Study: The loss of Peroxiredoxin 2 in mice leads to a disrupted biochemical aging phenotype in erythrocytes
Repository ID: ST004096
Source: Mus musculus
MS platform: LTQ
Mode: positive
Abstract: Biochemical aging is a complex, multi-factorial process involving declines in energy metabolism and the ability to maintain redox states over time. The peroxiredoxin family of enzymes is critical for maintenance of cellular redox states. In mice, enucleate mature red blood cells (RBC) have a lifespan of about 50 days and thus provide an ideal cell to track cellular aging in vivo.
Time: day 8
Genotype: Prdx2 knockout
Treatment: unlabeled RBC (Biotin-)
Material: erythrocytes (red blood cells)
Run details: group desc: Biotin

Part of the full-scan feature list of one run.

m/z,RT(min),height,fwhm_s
122.2,3.04,1.4e4,31
113.2,3.04,1.2e4,7
394.4,3.05,5.5e4,6
162.1,3.06,2.7e4,13
409.9,3.07,1.4e4,4
346.1,3.08,1.6e4,3
182.1,3.09,6.3e4,3
347.2,3.09,1.2e4,5
412.3,3.09,1.3e4,8
416.3,3.10,1.4e4,3
408.9,3.10,1.4e4,1
207.0,3.11,3.6e4,4
321.1,3.11,1.3e4,3
476.2,3.12,7.7e4,2
303.1,3.12,1.3e4,3
249.1,3.12,1.2e4,9
223.0,3.12,3.1e4,36
233.3,3.12,2.2e4,11
220.0,3.12,2.0e4,25
490.2,3.13,7.1e4,2
209.9,3.14,5.7e4,34
227.0,3.14,2.7e4,3
410.3,3.14,2.3e4,4
412.2,3.14,1.4e4,11
418.4,3.14,1.3e4,13
411.7,3.14,3.1e4,6
127.1,3.15,6.9e4,12
140.2,3.15,3.2e4,2
426.0,3.15,1.2e4,8
101.2,3.16,1.2e4,3
255.1,3.17,3.2e4,3
632.7,3.17,2.2e4,2
325.3,3.17,2.2e4,5
316.2,3.17,1.5e4,2
290.1,3.17,1.5e4,4
345.1,3.17,1.5e4,3
350.3,3.17,1.4e4,2
319.0,3.17,1.1e4,5
359.2,3.18,3.8e4,2
348.1,3.18,3.3e4,2
470.6,3.18,3.0e4,2
262.1,3.18,2.8e4,3
360.3,3.18,2.3e4,2
447.9,3.18,1.5e4,3
627.7,3.18,1.4e4,3
346.1,3.18,1.4e4,2
327.0,3.18,1.4e4,3
156.1,3.19,2.8e4,3
248.1,3.19,2.2e4,3
138.2,3.19,3.0e4,7
304.2,3.19,2.9e4,2
323.3,3.20,1.4e4,16
353.3,3.20,1.3e4,3
119.1,3.21,2.6e4,22
273.2,3.21,1.2e4,8
121.1,3.21,3.9e4,13
118.2,3.21,2.1e4,22
101.2,3.21,1.7e4,4
409.3,3.21,1.2e4,4
172.2,3.22,6.7e4,5
520.2,3.23,6.3e4,2
189.0,3.23,2.8e4,12
460.2,3.23,1.7e4,2
243.0,3.23,1.5e4,8
226.1,3.23,2.4e4,4
442.1,3.24,7.4e4,2
534.3,3.24,5.2e4,2
441.2,3.24,1.2e4,3
464.3,3.24,1.2e4,2
462.2,3.24,1.2e4,2
361.1,3.26,6.5e4,2
517.1,3.26,1.3e4,2
349.1,3.26,1.2e4,2
296.1,3.27,2.1e4,2
222.0,3.27,1.6e4,7
295.0,3.27,1.5e4,5
278.2,3.28,1.7e4,19
411.3,3.29,4.0e4,8
190.1,3.29,2.9e4,22
160.1,3.31,2.3e4,20
231.0,3.31,2.2e4,17
336.6,3.31,1.2e4,4
315.1,3.31,1.1e4,3
194.1,3.32,4.1e4,15
564.3,3.34,4.5e4,2
148.2,3.34,3.2e4,22
129.1,3.34,4.7e4,22
578.3,3.34,4.1e4,2
233.3,3.34,3.2e4,7
504.3,3.35,1.2e4,2
394.4,3.37,5.5e4,4
157.1,3.37,3.2e4,21
411.9,3.38,1.8e4,6
336.2,3.39,1.2e4,2
216.1,3.39,2.3e4,19
210.9,3.40,4.2e4,3
191.1,3.40,2.5e4,23
302.0,3.40,1.2e4,4
301.0,3.41,3.0e4,2
175.0,3.41,4.4e4,35
193.2,3.41,2.1e4,19
269.1,3.41,1.8e4,3
608.2,3.42,4.8e4,2
192.0,3.42,4.7e4,3
163.1,3.42,3.1e4,47
401.3,3.42,1.6e4,8
811.1,3.42,1.4e4,2
322.4,3.42,1.2e4,4
146.1,3.43,3.2e4,3
312.3,3.43,1.3e4,9
378.0,3.44,3.2e4,2
377.1,3.44,2.3e4,2
622.3,3.44,2.3e4,2
379.0,3.44,1.7e4,3
320.1,3.44,1.5e4,3
174.1,3.44,5.0e4,22
287.0,3.44,1.2e4,13
208.0,3.45,3.1e4,8
158.2,3.46,2.3e4,22
410.7,3.46,2.0e4,4
176.0,3.47,4.3e4,7
177.0,3.47,3.3e4,35
159.1,3.47,3.0e4,10
161.0,3.47,2.9e4,36
272.1,3.48,1.2e4,22
128.2,3.49,2.1e4,6
141.2,3.49,2.0e4,9
411.3,3.50,4.3e4,3
464.0,3.50,3.4e4,3
160.3,3.50,2.2e4,3
453.7,3.50,1.4e4,6
335.2,3.51,3.0e4,2
652.4,3.51,2.6e4,2
441.2,3.51,1.1e4,3
342.2,3.52,3.8e4,2
666.3,3.52,1.7e4,3
101.2,3.52,1.5e4,4
344.4,3.52,1.2e4,2
178.1,3.53,3.0e4,47
370.2,3.53,1.4e4,2
311.9,3.54,3.1e4,7
314.0,3.54,2.4e4,7
290.1,3.54,1.8e4,2
447.9,3.54,7.7e4,3
449.8,3.54,4.9e4,3
337.1,3.54,2.0e4,2
438.9,3.54,1.6e4,3
451.6,3.54,1.4e4,2
309.8,3.54,1.4e4,2
760.8,3.54,1.4e4,2
356.0,3.54,1.3e4,3
332.6,3.54,1.2e4,1
425.2,3.55,7.8e4,3
314.9,3.55,7.2e4,3
596.9,3.55,7.0e4,2
418.3,3.55,3.5e4,3
316.1,3.55,3.3e4,3
428.1,3.55,3.2e4,3
599.9,3.55,1.7e4,2
565.0,3.55,1.6e4,2
407.9,3.55,1.4e4,4
399.3,3.55,1.2e4,4
595.9,3.56,8.7e4,2
598.0,3.56,5.5e4,2
241.0,3.56,5.2e4,3
415.2,3.56,4.9e4,2
604.9,3.56,4.6e4,1
359.1,3.56,4.5e4,3
427.1,3.56,4.1e4,2
364.1,3.56,3.0e4,5
317.0,3.56,2.4e4,2
563.0,3.56,2.3e4,2
289.1,3.56,2.1e4,4
431.1,3.56,2.0e4,3
564.1,3.56,1.8e4,2
338.1,3.56,1.8e4,5
592.1,3.56,1.6e4,2
240.1,3.57,6.5e4,4
464.0,3.57,5.7e4,4
424.1,3.57,4.9e4,2
578.1,3.57,4.7e4,2
413.3,3.57,4.1e4,2
426.2,3.57,4.0e4,3
448.8,3.57,3.8e4,3
416.1,3.57,3.0e4,3
419.2,3.57,3.0e4,3
610.9,3.57,2.9e4,3
608.1,3.57,2.4e4,2
399.0,3.57,1.8e4,2
602.7,3.57,1.6e4,2
758.8,3.57,1.6e4,2
433.0,3.57,1.6e4,3
369.2,3.57,1.4e4,6
601.7,3.57,1.3e4,3
407.1,3.57,1.3e4,3
423.2,3.57,7.6e4,3
239.2,3.57,5.9e4,4
375.4,3.57,5.8e4,3
219.1,3.57,4.0e4,3
422.1,3.57,2.6e4,2
401.3,3.57,2.4e4,3
591.4,3.57,2.3e4,2
430.6,3.57,2.1e4,4
268.2,3.57,2.1e4,3
339.3,3.57,1.2e4,6
134.2,3.58,6.7e4,5
382.2,3.58,5.7e4,3
311.4,3.58,3.9e4,3
295.7,3.58,2.3e4,5
140.2,3.58,1.7e4,4
310.2,3.58,1.6e4,4
291.1,3.58,1.5e4,5
320.9,3.58,1.3e4,6
357.2,3.58,3.5e4,2
297.9,3.58,3.3e4,2
329.8,3.58,3.1e4,17
311.0,3.58,2.7e4,3
358.0,3.58,2.1e4,2
696.5,3.58,2.0e4,2
307.0,3.58,1.7e4,6
332.9,3.58,1.6e4,2
348.6,3.58,1.4e4,3
334.9,3.58,1.3e4,3
296.9,3.59,2.7e4,5
265.1,3.59,1.6e4,11
309.0,3.59,1.2e4,9
364.9,3.60,1.5e4,2
218.0,3.60,5.4e4,5
306.2,3.60,1.4e4,7
326.3,3.60,1.2e4,7
299.1,3.61,3.8e4,2
160.4,3.61,2.2e4,4
410.2,3.61,2.0e4,6
409.4,3.61,1.5e4,3
322.2,3.62,1.3e4,5
343.2,3.63,4.1e4,2
344.2,3.63,1.9e4,2
190.0,3.64,7.3e4,3
287.1,3.64,1.3e4,4
463.9,3.65,5.8e4,2
379.2,3.65,5.3e4,2
377.4,3.65,2.2e4,3
329.1,3.65,1.9e4,4
383.3,3.65,1.3e4,4
370.9,3.66,1.6e4,2
386.3,3.67,4.1e4,2
162.1,3.67,2.6e4,23
145.1,3.67,2.4e4,25
252.1,3.67,1.4e4,5
328.3,3.67,1.3e4,5
392.0,3.67,1.8e4,3
810.6,3.67,1.5e4,3
261.1,3.67,1.1e4,4
142.3,3.68,1.3e4,3
411.4,3.69,5.6e4,17
419.3,3.69,1.4e4,3
178.1,3.70,3.6e4,69
485.1,3.70,1.2e4,4
250.1,3.71,1.3e4,8
401.3,3.72,5.9e4,2
410.8,3.72,4.2e4,11
176.1,3.72,3.4e4,23
319.0,3.72,2.1e4,2
393.1,3.72,2.0e4,4
336.9,3.72,1.4e4,7
408.4,3.72,4.1e4,1
410.4,3.73,2.4e4,5
345.2,3.74,1.7e4,2
811.0,3.75,1.5e4,10
121.2,3.76,2.6e4,20
144.2,3.76,1.5e4,4
240.1,3.77,5.3e4,2
143.1,3.77,2.6e4,39
258.1,3.77,1.6e4,23
262.1,3.77,1.4e4,7
423.2,3.78,5.2e4,3
321.1,3.78,4.2e4,3
260.1,3.78,2.4e4,2
402.4,3.78,1.2e4,7
299.0,3.79,7.2e4,2
430.3,3.79,5.4e4,3
411.7,3.79,4.5e4,10
423.5,3.79,3.1e4,2
291.9,3.79,2.8e4,2
407.2,3.79,1.9e4,5
414.3,3.79,1.9e4,3
322.1,3.79,1.8e4,2
281.1,3.79,1.7e4,6
311.1,3.79,1.5e4,4
293.1,3.79,1.5e4,8
413.2,3.79,1.5e4,6
282.1,3.79,1.5e4,5
284.1,3.79,1.4e4,6
415.3,3.79,1.4e4,3
250.3,3.79,1.2e4,5
363.1,3.79,1.2e4,2
309.3,3.79,1.1e4,7
313.0,3.79,3.8e4,9
298.2,3.79,3.8e4,3
300.0,3.79,3.0e4,2
297.1,3.79,2.5e4,9
409.1,3.79,2.3e4,7
315.1,3.79,2.0e4,7
290.0,3.79,2.0e4,5
283.1,3.79,1.7e4,11
293.9,3.79,1.4e4,3
295.1,3.79,1.3e4,7
432.7,3.79,1.1e4,2
101.1,3.80,5.8e4,2
163.1,3.80,4.3e4,30
345.1,3.81,1.9e4,2
266.0,3.81,1.4e4,7
376.0,3.81,5.9e4,3
361.2,3.81,5.4e4,2
383.2,3.81,4.3e4,2
360.2,3.81,3.4e4,2
382.2,3.81,2.9e4,2
362.3,3.81,2.6e4,2
359.2,3.81,1.9e4,3
346.2,3.81,1.7e4,3
254.1,3.82,3.0e4,2
409.4,3.82,2.3e4,2
381.1,3.82,1.8e4,2
125.2,3.82,1.3e4,23
318.9,3.83,2.7e4,2
375.2,3.83,1.9e4,4
812.0,3.83,1.7e4,2
445.3,3.83,4.9e4,3
392.0,3.83,1.4e4,6
336.7,3.83,1.2e4,5
452.3,3.84,5.0e4,2
445.1,3.84,1.6e4,4
490.1,3.84,1.2e4,2
453.8,3.85,1.7e4,5
454.9,3.85,1.4e4,2
164.1,3.85,6.1e4,76
309.0,3.85,1.3e4,11
317.4,3.86,1.3e4,3
194.2,3.88,3.8e4,22
467.4,3.88,5.6e4,2
330.1,3.88,1.8e4,2
458.2,3.88,1.3e4,5
411.8,3.89,4.2e4,7
474.3,3.89,3.4e4,2
243.1,3.89,1.6e4,9
272.1,3.90,1.6e4,14
453.3,3.90,1.1e4,3
319.0,3.90,1.7e4,2
328.5,3.90,1.2e4,3
308.0,3.91,1.5e4,3
374.1,3.91,1.1e4,2
189.0,3.92,5.2e4,3
242.1,3.92,2.7e4,3
490.1,3.93,1.5e4,3
496.3,3.94,2.1e4,3
306.0,3.94,1.3e4,7
321.0,3.95,8.8e4,2
303.1,3.95,5.8e4,3
325.2,3.95,5.4e4,2
304.1,3.95,3.0e4,2
326.2,3.95,2.3e4,2
323.3,3.95,2.1e4,18
301.1,3.96,8.9e4,2
170.1,3.96,3.5e4,74
410.2,3.96,3.3e4,4
401.2,3.96,2.8e4,3
317.2,3.96,2.4e4,5
310.2,3.96,2.1e4,2
138.2,3.96,1.9e4,26
404.1,3.96,1.9e4,2
625.9,3.96,1.7e4,2
602.9,3.96,1.6e4,2
402.3,3.96,1.6e4,4
387.2,3.96,1.2e4,2
318.1,3.96,7.4e4,2
300.2,3.96,2.0e4,4
355.2,3.96,1.2e4,7
221.1,3.97,2.9e4,5
190.1,3.98,7.8e4,4
221.9,3.98,6.5e4,3
394.4,3.98,6.2e4,4
471.0,3.98,5.3e4,2
218.0,3.98,4.5e4,5
227.1,3.98,3.8e4,3
511.4,3.98,3.0e4,2
191.1,3.98,3.0e4,65
413.0,3.98,1.7e4,12
186.1,3.98,9.2e4,40
223.1,3.98,4.3e4,38
228.0,3.98,2.6e4,3
518.4,3.98,2.5e4,3
154.2,3.98,1.7e4,6
416.1,3.98,1.1e4,4
366.2,3.98,1.1e4,2
153.1,3.99,3.5e4,39
247.1,3.99,1.9e4,8
285.1,3.99,1.8e4,5
238.1,3.99,1.3e4,5
250.1,3.99,1.2e4,5
280.0,4.00,3.5e4,4
